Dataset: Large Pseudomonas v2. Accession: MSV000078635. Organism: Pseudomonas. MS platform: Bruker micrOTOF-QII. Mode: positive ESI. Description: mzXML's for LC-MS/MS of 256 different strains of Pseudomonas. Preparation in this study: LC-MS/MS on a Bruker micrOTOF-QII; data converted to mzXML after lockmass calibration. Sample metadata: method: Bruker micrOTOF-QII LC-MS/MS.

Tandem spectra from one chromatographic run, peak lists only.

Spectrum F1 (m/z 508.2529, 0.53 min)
Major: 227.113, 391.208, 419.204, 508.251
Minor: 209.101, 223.155, 228.115, 254.149, 373.197, 375.210, 392.212, 420.207, 437.213, 438.212, 490.239

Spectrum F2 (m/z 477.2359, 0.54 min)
Major: 214.052, 229.155, 249.091
Minor: 150.050, 151.060, 157.095, 168.064, 183.147, 185.090, 188.067, 215.052, 230.157, 231.113, 250.092, 259.110, 312.190, 338.172, 369.214, 378.129, 396.216, 413.239

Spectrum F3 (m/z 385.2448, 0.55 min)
Major: 215.137, 244.166, 286.176
Minor: 169.135, 183.148, 184.148, 188.069, 189.121, 195.073, 196.064, 205.094, 211.143, 217.135, 229.154, 266.127, 272.158, 287.179, 385.244

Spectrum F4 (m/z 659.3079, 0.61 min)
Major: 188.068, 215.140
Minor: 189.068, 205.095, 216.138, 245.114, 338.137, 455.216, 477.199, 489.240, 490.228, 556.271, 657.311

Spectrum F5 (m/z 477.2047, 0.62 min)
Major: 237.121, 263.070, 378.128, 379.130
Minor: 229.154, 281.077, 360.120

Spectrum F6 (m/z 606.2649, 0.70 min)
Major: 227.104, 233.128, 261.124, 326.172, 360.192, 441.234, 489.234, 490.238, 604.297
Minor: 136.075, 169.132, 197.129, 229.122, 245.112, 262.127, 296.201, 327.175, 342.182, 361.195, 442.237, 461.242, 462.240

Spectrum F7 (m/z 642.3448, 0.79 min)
Major: 226.119, 355.157, 472.238, 473.241
Minor: 198.123, 258.111, 356.163, 357.178, 375.186, 413.237, 454.231, 455.213, 474.247, 525.267

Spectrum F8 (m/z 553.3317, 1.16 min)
Major: 244.129, 245.114, 326.208
Minor: 211.143, 229.156, 246.119, 283.146, 310.206, 325.186, 327.210, 343.197, 408.179, 440.245, 553.334

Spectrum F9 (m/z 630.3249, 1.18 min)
Major: 284.124, 415.220
Minor: 186.121, 229.156, 243.134, 256.131, 285.127, 302.136, 383.227, 397.209, 416.222

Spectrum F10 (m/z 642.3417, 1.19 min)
Major: 226.119, 355.162, 413.238, 472.239, 473.238
Minor: 198.121, 229.141, 244.130, 258.111, 284.127, 316.187, 356.158, 357.176, 375.186, 414.239, 415.221, 454.230, 455.216, 474.241

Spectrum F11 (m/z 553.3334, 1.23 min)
Major: 229.155, 326.208
Minor: 200.138, 230.156, 309.147, 325.188, 327.211, 440.248, 553.332

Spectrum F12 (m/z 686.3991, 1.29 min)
Major: 229.154, 686.399
Minor: 212.105, 217.084, 230.147, 243.133, 249.100, 288.118, 309.147, 314.151, 326.203, 356.218, 362.183, 413.230, 439.291, 440.251, 534.220, 535.233, 572.320, 573.313, 647.307, 669.373

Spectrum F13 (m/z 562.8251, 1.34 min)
Major: 199.112, 217.132, 227.102, 245.129, 292.167, 342.182, 344.182, 358.213, 427.268, 455.265, 456.267, 472.289, 486.269, 555.328
Minor: 171.147, 229.118, 326.171, 343.185, 345.185, 428.272, 454.230, 473.294

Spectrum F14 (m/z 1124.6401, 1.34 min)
Major: 583.324, 781.461, 926.500, 927.502, 1124.638
Minor: 342.180, 344.181, 358.211, 427.269, 454.227, 455.262, 456.267, 472.274, 486.269, 555.328, 584.326, 585.327, 653.400, 654.400, 682.391, 782.462, 928.502

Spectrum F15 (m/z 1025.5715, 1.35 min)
Major: 263.139, 360.192, 361.193, 583.322, 827.430, 1025.568
Minor: 229.152, 340.163, 342.184, 344.180, 427.272, 455.262, 472.285, 522.269, 584.330, 638.350, 653.370, 654.374, 682.390, 781.463, 782.463, 828.429

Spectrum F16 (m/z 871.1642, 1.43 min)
Major: 406.195, 407.196, 412.285
Minor: 229.153, 307.129, 337.253, 338.254, 340.159, 344.182, 413.286, 430.290, 431.296, 448.302, 466.316, 474.283, 488.298, 489.294, 530.300, 583.323

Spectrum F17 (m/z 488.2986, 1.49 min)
Major: 488.294
Minor: 229.155, 319.236, 337.252, 338.254, 395.249, 412.280, 413.269, 414.278, 424.248, 425.254, 431.283, 468.238, 470.284, 471.290, 472.283, 486.253

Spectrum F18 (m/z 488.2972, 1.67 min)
Major: 488.296
Minor: 470.285

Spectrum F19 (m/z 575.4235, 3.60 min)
Major: 419.106, 481.056

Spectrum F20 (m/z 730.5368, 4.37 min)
Major: 589.516, 590.518
Minor: 184.072, 265.250, 339.288, 421.248, 563.504, 591.525, 592.530

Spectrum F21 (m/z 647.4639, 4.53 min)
Major: 335.220, 647.471
Minor: 336.222

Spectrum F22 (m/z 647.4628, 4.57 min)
Major: 647.471
Minor: 335.218, 336.226

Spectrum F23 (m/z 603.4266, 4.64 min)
Major: 246.144, 292.155, 521.389, 542.337, 543.373, 544.380

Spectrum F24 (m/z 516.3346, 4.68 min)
Major: 248.128, 266.139, 344.183, 404.204, 456.305, 457.313
Minor: 202.120, 267.148

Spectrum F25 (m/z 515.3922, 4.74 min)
Major: 515.389
Minor: 202.120, 220.129, 248.129, 249.121, 266.141, 344.183, 400.242, 404.201, 456.305, 457.300

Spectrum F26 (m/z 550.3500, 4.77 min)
Major: 377.196, 378.217, 437.213, 489.318
Minor: 276.159, 438.207, 490.327, 547.366

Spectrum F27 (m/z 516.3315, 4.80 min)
Major: 516.328
Minor: 175.109, 202.120, 220.133, 230.121, 248.126, 249.134, 266.138, 267.135, 317.170, 344.180, 345.186, 400.242, 404.201, 405.210, 456.307, 457.309

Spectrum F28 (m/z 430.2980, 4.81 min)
Major: 427.337, 428.340
Minor: 318.170, 430.292

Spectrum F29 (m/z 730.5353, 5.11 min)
Major: 573.485, 574.491, 589.516, 590.516
Minor: 184.073, 591.526

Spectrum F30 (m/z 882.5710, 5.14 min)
Major: 549.486, 550.485
Minor: 162.076, 311.258, 313.271, 551.493, 575.506, 576.506

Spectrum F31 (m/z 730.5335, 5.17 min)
Major: 573.485, 589.514, 590.516
Minor: 184.071, 280.260, 294.278, 574.490, 591.525, 728.499, 729.003

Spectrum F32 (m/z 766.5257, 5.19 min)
Major: 495.402, 496.407, 618.410
Minor: 194.999, 208.168, 239.234, 283.190, 313.274, 367.283, 380.189, 381.292, 423.343, 437.357, 466.402, 494.397, 497.401, 512.406, 577.508, 578.524, 619.410, 625.493

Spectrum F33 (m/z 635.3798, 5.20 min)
Major: 251.093, 635.375
Minor: 205.084, 211.097, 233.080, 252.096, 269.104, 325.163, 495.398, 519.287, 575.353, 576.366, 577.370, 632.420, 633.427

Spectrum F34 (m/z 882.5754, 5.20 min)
Major: 549.486, 550.489
Minor: 162.075, 237.220, 311.257, 313.275, 551.493, 575.500, 576.502

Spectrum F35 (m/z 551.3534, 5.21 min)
Major: 549.340, 551.352
Minor: 225.074, 377.194, 437.212, 489.320, 490.321

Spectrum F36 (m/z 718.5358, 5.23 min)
Major: 575.502, 576.504, 577.516, 578.521
Minor: 265.252, 280.262, 311.256, 339.293, 547.468, 579.522, 716.429

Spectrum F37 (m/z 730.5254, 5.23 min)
Major: 573.487, 589.509, 590.513
Minor: 184.070, 279.235, 294.282, 574.490, 591.522, 592.519, 670.429, 728.497, 729.002

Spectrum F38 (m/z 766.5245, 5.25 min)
Major: 495.401, 496.405
Minor: 283.188, 306.145, 313.273, 339.259, 354.273, 367.280, 380.182, 409.327, 423.348, 466.398, 467.397, 511.395, 512.403, 575.507, 577.520, 578.524, 618.412, 619.407, 763.471, 764.483

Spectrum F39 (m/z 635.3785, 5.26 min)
Major: 632.416, 635.377
Minor: 205.084, 223.093, 233.080, 251.092, 252.096, 262.139, 269.106, 325.162, 403.202, 493.393, 516.336, 572.396, 573.398, 575.352, 576.359, 633.416

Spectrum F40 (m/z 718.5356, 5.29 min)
Major: 575.502, 576.504, 577.517, 578.521
Minor: 265.255, 280.264, 282.285, 308.295, 339.290, 547.473, 549.481, 579.525, 716.441

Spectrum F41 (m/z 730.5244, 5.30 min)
Major: 573.486, 589.506, 590.510
Minor: 265.254, 279.235, 339.287, 574.492, 591.521, 728.496, 729.009

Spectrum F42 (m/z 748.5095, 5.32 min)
Major: 493.389, 573.487, 574.488, 575.499, 577.513
Minor: 180.139, 184.073, 339.290, 352.152, 495.391, 576.500, 578.519, 589.482, 590.489, 603.532, 604.532, 605.539, 606.540, 607.499, 608.487, 616.394, 746.504

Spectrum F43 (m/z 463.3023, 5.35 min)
Major: 463.302
Minor: 351.177, 352.178

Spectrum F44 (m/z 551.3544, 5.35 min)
Major: 549.339, 551.353
Minor: 185.078, 225.073, 281.141, 377.192, 379.204, 437.218, 439.226, 489.320, 491.333, 492.331

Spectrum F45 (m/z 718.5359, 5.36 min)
Major: 575.503, 576.505, 577.517, 578.521
Minor: 280.263, 547.469, 549.486, 579.527

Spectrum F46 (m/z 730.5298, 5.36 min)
Major: 573.485, 574.491, 589.513, 590.516
Minor: 294.279, 308.294, 339.288, 591.526, 592.523, 728.499

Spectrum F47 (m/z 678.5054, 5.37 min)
Major: 537.484, 538.489
Minor: 268.265, 299.259, 535.466, 539.495

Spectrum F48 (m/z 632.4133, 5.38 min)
Major: 632.409
Minor: 293.177, 460.268, 493.392, 572.388, 630.404

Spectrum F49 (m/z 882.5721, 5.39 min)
Major: 549.488, 550.489
Minor: 162.071, 311.257, 313.276, 551.499, 575.507, 576.505

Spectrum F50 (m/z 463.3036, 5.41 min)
Major: 463.300
Minor: 351.180, 352.182, 353.196, 407.235

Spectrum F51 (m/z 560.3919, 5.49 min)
Major: 558.375, 560.389
Minor: 179.067, 197.078, 236.122, 388.244, 391.202, 403.210, 446.245, 447.245, 448.264, 449.267, 451.225, 459.251, 500.371, 503.330

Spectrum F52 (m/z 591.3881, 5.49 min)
Major: 591.386
Minor: 367.134, 461.238, 479.256, 480.265, 588.407

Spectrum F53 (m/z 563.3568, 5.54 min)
Major: 560.389, 561.392, 563.351
Minor: 197.079, 236.128, 388.246, 391.211, 448.264, 449.266, 451.228, 500.365, 501.374, 503.333

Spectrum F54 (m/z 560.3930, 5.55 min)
Major: 558.373, 560.389
Minor: 197.079, 236.128, 305.173, 336.141, 386.229, 388.244, 446.249, 448.261, 449.258, 500.366, 501.372, 503.330

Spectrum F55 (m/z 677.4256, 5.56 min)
Major: 537.485, 538.486, 677.421
Minor: 268.266, 393.150, 505.272, 535.468, 536.472, 565.301, 617.400, 618.405, 674.465, 675.453

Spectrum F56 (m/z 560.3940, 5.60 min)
Major: 560.391
Minor: 197.079, 236.127, 254.140, 255.139, 276.118, 303.156, 305.171, 336.140, 386.235, 388.243, 389.250, 446.249, 448.263, 449.266, 451.229, 498.350, 500.369, 501.370, 502.375, 503.329, 558.372

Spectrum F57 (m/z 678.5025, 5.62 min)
Major: 535.471, 537.487, 538.489
Minor: 268.260, 536.473, 539.492

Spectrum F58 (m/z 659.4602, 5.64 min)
Major: 659.458
Minor: 223.142, 269.148, 333.141, 334.129, 353.212, 381.272, 417.270, 418.254, 465.331, 466.330, 521.449, 547.334, 577.453, 578.468, 599.434, 600.437

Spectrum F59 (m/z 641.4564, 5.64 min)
Major: 477.318, 478.320, 641.447
Minor: 271.177, 280.156, 293.167, 311.161, 317.184, 335.195, 365.194, 388.244, 479.322, 584.405, 586.399

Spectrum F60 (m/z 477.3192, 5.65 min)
Major: 365.193, 474.354, 475.358, 477.317
Minor: 171.063, 305.170, 362.230, 363.226, 366.193, 417.298

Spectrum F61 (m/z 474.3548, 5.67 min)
Major: 474.355
Minor: 171.065, 250.104, 360.214, 361.195, 362.230, 363.235, 365.194, 413.260, 417.291, 472.339

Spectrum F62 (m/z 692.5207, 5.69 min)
Major: 549.487, 551.503, 552.504
Minor: 282.280, 313.274, 548.476, 550.493, 553.511

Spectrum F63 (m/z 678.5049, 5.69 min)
Major: 535.474, 537.487, 538.490
Minor: 536.474, 539.492
